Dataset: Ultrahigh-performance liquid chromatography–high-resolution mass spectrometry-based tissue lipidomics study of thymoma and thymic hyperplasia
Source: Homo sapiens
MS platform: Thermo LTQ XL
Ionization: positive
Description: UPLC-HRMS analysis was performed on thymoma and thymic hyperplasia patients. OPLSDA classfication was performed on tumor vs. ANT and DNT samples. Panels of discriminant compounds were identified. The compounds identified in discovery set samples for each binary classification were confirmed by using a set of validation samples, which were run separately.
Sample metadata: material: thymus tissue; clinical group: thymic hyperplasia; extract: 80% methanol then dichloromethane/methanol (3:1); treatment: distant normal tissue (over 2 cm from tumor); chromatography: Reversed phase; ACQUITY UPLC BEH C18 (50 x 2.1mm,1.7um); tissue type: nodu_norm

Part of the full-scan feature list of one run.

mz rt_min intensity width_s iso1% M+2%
833.700 12.44 7.4e3 25 - -
429.418 12.47 1.4e4 31 - -
429.393 12.47 1.3e4 40 - -
818.591 12.49 7.9e4 46 41 -
775.659 12.52 2.1e4 35 - -
747.617 12.52 8.5e3 8 - -
384.337 12.54 1.6e4 18 - -
802.631 12.55 1.7e4 44 - -
198.240 12.55 1.0e4 21 - -
825.682 12.55 9.4e3 38 - -
384.341 12.62 2.4e4 7 - -
803.634 12.62 9.2e3 36 - -
429.380 12.62 8.2e3 10 - -
429.384 12.64 8.8e3 11 - -
437.345 12.64 7.4e3 82 - -
384.357 12.66 1.9e4 20 - -
200.106 12.66 7.7e3 24 - -
114.066 12.71 3.8e4 169 - -
184.074 12.71 2.1e4 150 - -
844.686 12.71 1.3e4 32 48 -
820.596 12.71 8.9e3 45 - -
429.376 12.71 7.6e3 22 - -
125.107 12.74 1.8e4 111 - -
200.105 12.74 7.7e3 5 - -
130.159 12.77 2.1e4 90 - -
116.107 12.77 7.7e3 34 - -
170.066 12.82 4.1e4 159 - -
457.436 12.82 2.8e4 117 - -
111.091 12.84 4.4e4 105 - -
113.107 12.84 4.3e4 126 - -
338.333 12.84 7.6e3 20 - -
690.603 12.86 3.6e4 16 48 9
749.626 12.91 5.5e4 35 19 -
640.588 12.93 4.9e4 15 - -
104.107 12.93 2.3e4 85 - -
494.529 12.94 3.4e4 13 27 -
125.986 12.94 2.9e4 153 - -
151.035 12.94 9.4e3 47 - -
782.606 12.96 2.2e4 29 41 14
384.335 12.96 1.3e4 17 39 -
617.510 12.98 1.1e4 17 - -
633.484 12.98 9.2e3 12 42 -
850.667 12.99 9.6e3 48 - -
641.590 13.01 1.6e4 29 - -
774.638 13.03 7.3e4 38 - -
116.143 13.03 4.5e4 143 - -
429.396 13.03 1.7e4 10 - -
238.144 13.08 1.8e4 103 - -
643.526 13.10 8.4e3 53 - -
443.420 13.10 7.9e3 107 - -
775.640 13.11 2.7e4 37 - -
304.300 13.11 2.4e4 153 - -
824.651 13.11 1.6e4 42 59 -
798.636 13.11 9.1e3 34 - -
250.957 13.13 3.2e4 120 - -
806.604 13.13 1.1e4 41 65 -
704.559 13.13 1.0e4 15 38 -
666.603 13.15 3.8e4 40 - -
182.165 13.15 7.5e3 44 - -
274.275 13.16 4.1e4 145 - -
122.096 13.18 1.7e4 46 - -
273.254 13.18 1.4e4 101 - -
667.606 13.20 1.4e4 43 - -
1134.786 13.20 1.0e4 43 103 43
115.123 13.25 3.7e4 105 - -
384.337 13.25 1.9e4 8 - -
429.418 13.25 1.4e4 43 - -
139.123 13.25 1.1e4 10 - -
157.134 13.25 9.5e3 9 - -
782.592 13.25 8.2e3 28 - -
200.108 13.25 7.4e3 18 - -
429.392 13.26 1.2e4 23 31 -
730.553 13.26 7.5e3 18 41 -
730.546 13.28 7.6e3 11 41 -
167.013 13.30 8.3e4 178 - -
876.683 13.33 1.2e4 38 63 23
198.234 13.33 9.8e3 11 - -
828.690 13.35 1.5e4 23 50 -
384.336 13.35 1.3e4 12 - -
458.439 13.35 7.6e3 82 - -
623.645 13.37 4.2e4 17 33 7
431.411 13.37 3.6e4 133 - -
332.331 13.37 9.1e3 133 - -
961.925 13.37 8.5e3 13 68 -
200.105 13.37 7.6e3 6 - -
436.342 13.47 3.4e4 114 - -
103.123 13.48 3.0e4 132 - -
429.396 13.50 1.6e4 23 - -
384.340 13.50 1.6e4 5 - -
198.235 13.50 9.8e3 6 - -
318.301 13.50 9.4e3 139 - -
429.396 13.65 1.5e4 14 - -
664.587 13.65 8.2e3 29 - -
198.235 13.70 1.1e4 6 - -
384.356 13.74 1.8e4 39 29 -
429.420 13.74 1.4e4 26 - -
630.618 13.74 1.1e4 33 - -
814.656 13.75 3.2e4 9 - -
814.736 13.75 2.3e4 4 - -
338.330 13.75 1.0e4 10 - -
429.423 13.75 8.8e3 12 - -
782.608 13.77 3.0e4 41 46 12
814.763 13.77 1.5e4 6 28 -
897.636 13.77 1.1e4 21 - -
883.646 13.78 3.1e4 39 - -
813.747 13.78 2.5e4 19 54 23
813.790 13.78 1.5e4 17 55 -
826.163 13.78 1.0e4 10 85 -
813.857 13.78 9.0e3 22 - -
813.489 13.78 8.1e3 15 149 -
813.875 13.78 8.1e3 28 - -
951.634 13.78 7.9e3 12 - -
426.320 13.80 1.9e4 18 50 -
813.601 13.80 1.8e4 26 - -
198.232 13.80 1.6e4 6 - -
813.573 13.80 1.5e4 12 - -
813.809 13.80 1.3e4 9 69 -
428.337 13.80 8.2e3 23 - -
813.545 13.82 1.3e4 14 47 -
813.559 13.82 1.3e4 12 - -
973.737 13.82 1.3e4 29 36 -
814.765 13.82 1.2e4 5 36 -
200.113 13.82 8.9e3 7 - -
767.688 13.83 3.3e4 72 46 -
631.623 13.83 8.5e3 10 - -
338.333 13.83 8.2e3 11 - -
422.303 13.85 4.1e4 299 - -
813.646 13.86 5.9e4 25 51 17
813.623 13.86 2.7e4 21 - -
972.733 13.86 2.3e4 10 - -
813.800 13.86 1.3e4 11 - -
732.593 13.86 1.1e4 20 - -
813.657 13.88 7.0e4 30 - -
384.339 13.88 2.3e4 8 42 -
384.326 13.88 7.6e3 5 - -
813.724 13.90 7.4e4 31 53 14
594.582 13.90 5.2e4 20 37 -
787.538 13.90 9.5e3 19 - -
384.336 13.91 2.0e4 30 - -
787.608 13.91 2.0e4 26 - -
812.655 13.91 1.1e4 19 - -
787.566 13.93 1.5e4 7 - -
851.639 13.93 1.4e4 25 - -
788.748 13.93 1.2e4 9 - -
788.763 13.93 8.3e3 18 - -
819.647 13.93 8.1e3 24 - -
787.720 13.94 3.7e4 18 49 -
200.110 13.94 1.4e4 7 - -
787.552 13.94 1.3e4 19 - -
788.597 13.94 1.2e4 7 - -
813.534 13.94 1.0e4 8 - -
871.620 13.94 9.3e3 20 - -
787.528 13.94 9.1e3 7 97 -
787.473 13.94 7.7e3 16 111 -
813.739 13.96 3.7e4 29 - -
813.626 13.96 3.0e4 20 - -
791.680 13.96 2.1e4 18 - -
787.642 13.97 7.7e4 17 - -
835.665 13.97 6.8e4 33 - -
809.651 13.97 5.3e4 20 - -
946.717 13.97 1.9e4 17 60 28
691.671 13.97 1.8e4 29 60 -
813.575 13.97 1.6e4 33 55 -
813.159 13.97 1.3e4 18 - -
789.654 13.97 9.9e3 23 - -
820.148 13.97 8.3e3 12 80 -
198.234 13.99 2.0e4 7 - -
813.558 13.99 1.7e4 8 - -
787.546 13.99 1.6e4 11 - -
787.799 13.99 1.3e4 22 59 -
788.731 13.99 1.1e4 9 - -
787.498 13.99 9.8e3 16 - -
813.498 13.99 9.3e3 10 - -
629.603 13.99 8.3e3 7 - -
791.635 14.00 5.6e4 20 27 -
813.585 14.00 1.8e4 31 52 -
787.576 14.00 1.6e4 18 52 -
787.782 14.00 1.5e4 22 56 -
200.108 14.00 1.4e4 12 - -
668.595 14.00 1.4e4 12 - -
825.622 14.00 1.2e4 20 - -
800.427 14.00 9.7e3 14 - -
814.803 14.00 8.7e3 30 - -
273.494 14.00 8.2e3 24 - -
787.708 14.02 6.2e4 21 49 -
787.631 14.02 5.1e4 19 - -
814.647 14.02 2.7e4 7 26 -
814.614 14.02 1.9e4 9 - -
814.774 14.02 1.3e4 19 - -
852.683 14.02 1.2e4 30 - -
787.506 14.02 9.8e3 15 72 -
837.671 14.02 9.3e3 28 - -
788.781 14.02 8.0e3 11 - -
1029.952 14.02 7.5e3 21 - -
852.643 14.04 7.4e3 22 - -
787.582 14.05 1.7e4 10 - -
814.632 14.05 1.5e4 15 - -
787.835 14.05 1.0e4 15 - -
788.774 14.05 8.1e3 15 - -
814.843 14.05 8.1e3 6 - -
203.424 14.07 1.7e4 37 - -
892.677 14.07 1.1e4 20 68 -
384.323 14.07 1.1e4 15 - -
200.111 14.07 1.0e4 9 - -
812.672 14.07 1.0e4 32 - -
620.618 14.08 9.1e3 8 - -
203.675 14.08 8.6e3 35 - -
787.994 14.08 7.5e3 12 - -
813.613 14.10 3.9e4 21 - -
836.668 14.10 3.9e4 31 - -
788.646 14.10 3.6e4 23 - -
813.770 14.10 2.5e4 10 59 -
818.652 14.10 2.0e4 20 - -
196.920 14.10 1.7e4 23 - -
200.109 14.10 1.6e4 6 - -
413.311 14.10 1.1e4 22 41 -
649.465 14.10 9.5e3 12 - -
620.576 14.10 8.5e3 15 - -
197.171 14.10 8.2e3 23 - -
429.369 14.10 8.2e3 17 - -
813.502 14.10 7.6e3 11 143 -
857.631 14.11 3.0e4 23 49 20
810.654 14.11 2.4e4 20 - -
198.239 14.11 2.1e4 13 - -
884.650 14.11 1.6e4 37 - -
814.562 14.11 1.2e4 34 - -
787.767 14.11 1.2e4 24 - -
356.352 14.11 1.1e4 18 - -
826.677 14.11 9.0e3 29 - -
827.680 14.11 8.1e3 8 - -
800.150 14.11 7.8e3 6 - -
813.716 14.13 7.6e4 26 60 15
813.660 14.13 6.0e4 17 64 -
338.330 14.13 1.4e4 7 - -
866.662 14.13 1.3e4 14 - -
628.600 14.13 1.1e4 15 - -
429.337 14.13 1.0e4 7 - -
786.663 14.13 9.3e3 9 - -
951.638 14.13 7.7e3 18 - -
787.518 14.14 1.1e4 5 - -
813.559 14.14 1.1e4 9 - -
787.633 14.16 3.6e4 11 - -
813.612 14.16 1.5e4 12 76 -
868.678 14.16 1.2e4 23 - -
788.564 14.16 1.0e4 21 - -
814.781 14.16 8.3e3 25 - -
620.625 14.16 8.0e3 11 - -
813.779 14.17 1.4e4 38 67 -
800.410 14.17 8.3e3 30 - -
642.579 14.19 3.0e4 20 - -
813.787 14.19 1.6e4 19 59 -
429.416 14.19 1.0e4 12 - -
813.464 14.19 7.9e3 30 - -
814.823 14.19 7.7e3 17 - -
665.656 14.21 5.3e4 20 42 9
198.241 14.21 2.1e4 13 - -
1003.936 14.21 2.0e4 15 69 -
200.105 14.21 1.4e4 18 - -
1025.918 14.21 1.2e4 18 83 -
817.666 14.21 1.1e4 5 - -
658.553 14.21 1.1e4 13 56 -
429.328 14.21 9.6e3 5 - -
423.306 14.21 9.0e3 13 - -
1128.135 14.21 7.6e3 10 53 -
874.713 14.21 7.6e3 18 - -
602.586 14.22 2.8e4 17 58 -
814.621 14.22 1.6e4 5 32 -
654.566 14.22 1.6e4 14 - -
892.887 14.22 1.5e4 13 - -
384.327 14.22 1.1e4 9 - -
814.600 14.22 1.1e4 15 - -
384.370 14.22 9.4e3 16 - -
843.665 14.24 1.7e4 24 35 -
643.582 14.24 1.3e4 17 - -
832.661 14.24 1.0e4 15 - -
384.371 14.24 8.9e3 9 - -
869.683 14.24 7.4e3 18 - -
790.579 14.25 1.1e4 13 - -
891.900 14.25 7.7e3 6 - -
708.614 14.27 3.0e4 14 - -
384.364 14.27 1.1e4 28 - -
842.662 14.28 3.4e4 22 - -
787.744 14.28 1.0e4 7 - -
758.570 14.28 8.2e3 71 - -
813.594 14.28 7.9e3 8 - -
675.676 14.30 1.5e4 25 - -
744.590 14.30 1.5e4 21 - -
801.618 14.30 1.2e4 30 - -
384.337 14.31 2.0e4 32 - -
384.335 14.31 1.9e4 19 - -
930.771 14.31 1.6e4 12 - -
385.341 14.31 9.8e3 16 - -
778.656 14.31 9.0e3 42 - -
706.598 14.33 4.0e4 12 50 -
900.727 14.33 2.4e4 24 53 -
824.615 14.33 2.1e4 12 - -
816.722 14.33 1.7e4 9 - -
594.600 14.33 7.9e3 14 - -
752.640 14.33 7.5e3 48 - -
810.682 14.35 7.4e4 18 41 -
510.551 14.35 2.5e4 16 - -
891.883 14.35 2.1e4 15 - -
789.547 14.35 1.4e4 57 - -
572.442 14.35 1.2e4 46 - -
429.373 14.35 9.8e3 24 - -
845.878 14.35 9.4e3 13 - -
676.679 14.35 7.7e3 19 - -
431.411 14.36 2.4e4 35 - -
592.602 14.36 2.1e4 13 - -
709.616 14.36 1.4e4 14 - -
384.356 14.38 2.9e4 16 22 -
785.654 14.38 2.4e4 13 - -
429.397 14.38 1.3e4 10 - -
431.351 14.38 8.2e3 38 - -
593.597 14.39 2.4e4 11 - -
429.416 14.39 1.8e4 7 - -
876.683 14.39 1.6e4 14 - -
734.630 14.39 1.6e4 12 50 -
926.744 14.41 5.7e4 24 61 -
829.705 14.41 1.6e4 24 - -
638.654 14.41 8.6e3 14 57 -
954.775 14.43 2.8e4 53 67 -
789.703 14.43 1.3e4 6 - -
787.641 14.43 9.6e3 9 - -
806.648 14.43 7.4e3 16 - -
819.592 14.44 1.9e4 72 - -
767.659 14.44 9.2e3 17 - -
816.573 14.44 9.1e3 22 - -
877.686 14.46 1.2e4 10 - -
841.577 14.46 1.0e4 54 - -
800.616 14.47 2.7e4 23 53 -
872.636 14.47 1.9e4 17 42 -
608.597 14.49 1.5e4 11 38 -
660.628 14.49 7.6e3 10 - -
801.713 14.50 2.1e4 11 45 -
801.652 14.50 1.7e4 6 37 -
801.637 14.50 1.2e4 10 - -
946.769 14.50 1.1e4 18 - -
766.656 14.52 1.6e4 24 - -
801.725 14.52 1.5e4 11 64 -
811.668 14.52 1.2e4 10 - -
879.745 14.52 9.4e3 25 - -
850.667 14.52 7.9e3 15 77 -
198.237 14.54 1.6e4 5 - -
338.322 14.54 7.8e3 20 - -
648.629 14.54 7.7e3 9 - -
792.566 14.55 2.3e4 64 - -
823.665 14.55 1.5e4 11 - -
792.671 14.55 1.4e4 24 - -
871.646 14.55 1.3e4 10 53 -
815.719 14.55 1.2e4 5 - -
616.602 14.55 1.2e4 9 - -
800.653 14.55 1.2e4 14 - -
656.595 14.55 1.1e4 8 54 -
812.697 14.55 7.5e3 10 - -
679.671 14.57 2.7e4 11 - -
833.710 14.57 2.1e4 14 65 -
812.542 14.57 1.2e4 35 - -
815.676 14.57 1.1e4 8 - -
338.330 14.57 1.0e4 21 - -
868.603 14.57 8.9e3 18 - -
384.372 14.58 9.9e3 28 - -
604.602 14.58 8.3e3 10 - -
801.756 14.58 7.5e3 11 - -
953.763 14.60 1.1e4 25 - -
738.624 14.60 7.7e3 47 - -
878.699 14.62 6.9e4 11 56 13
776.653 14.62 2.0e4 10 42 -
614.571 14.62 1.7e4 16 - -
663.453 14.62 1.3e4 34 - -
429.395 14.62 1.0e4 16 - -
831.693 14.62 9.8e3 14 64 -
910.717 14.62 9.6e3 22 - -
102.129 14.62 7.8e3 7 - -
385.343 14.62 7.7e3 18 - -
667.606 14.62 7.5e3 12 - -
818.589 14.63 3.6e4 64 - -
680.674 14.63 1.3e4 10 - -
877.730 14.63 1.0e4 27 - -
522.596 14.63 9.5e3 36 - -
645.542 14.63 8.9e3 9 - -
640.587 14.65 6.8e4 10 35 7
852.683 14.65 5.3e4 12 47 -
429.374 14.65 1.3e4 40 - -
834.636 14.66 3.1e4 10 55 16
809.624 14.66 2.1e4 12 - -
878.743 14.66 1.6e4 22 - -
666.602 14.66 1.4e4 16 - -
908.731 14.66 1.4e4 12 - -
429.393 14.66 9.9e3 33 - -
668.618 14.66 9.1e3 10 - -
429.422 14.66 8.9e3 6 - -
978.775 14.66 8.7e3 33 64 -
677.692 14.68 4.0e4 9 43 10
854.699 14.68 3.0e4 13 53 18
522.560 14.68 2.7e4 14 48 -
952.758 14.68 1.6e4 31 - -
909.715 14.68 1.5e4 21 - -
802.665 14.68 1.3e4 15 - -
934.798 14.68 1.1e4 15 - -
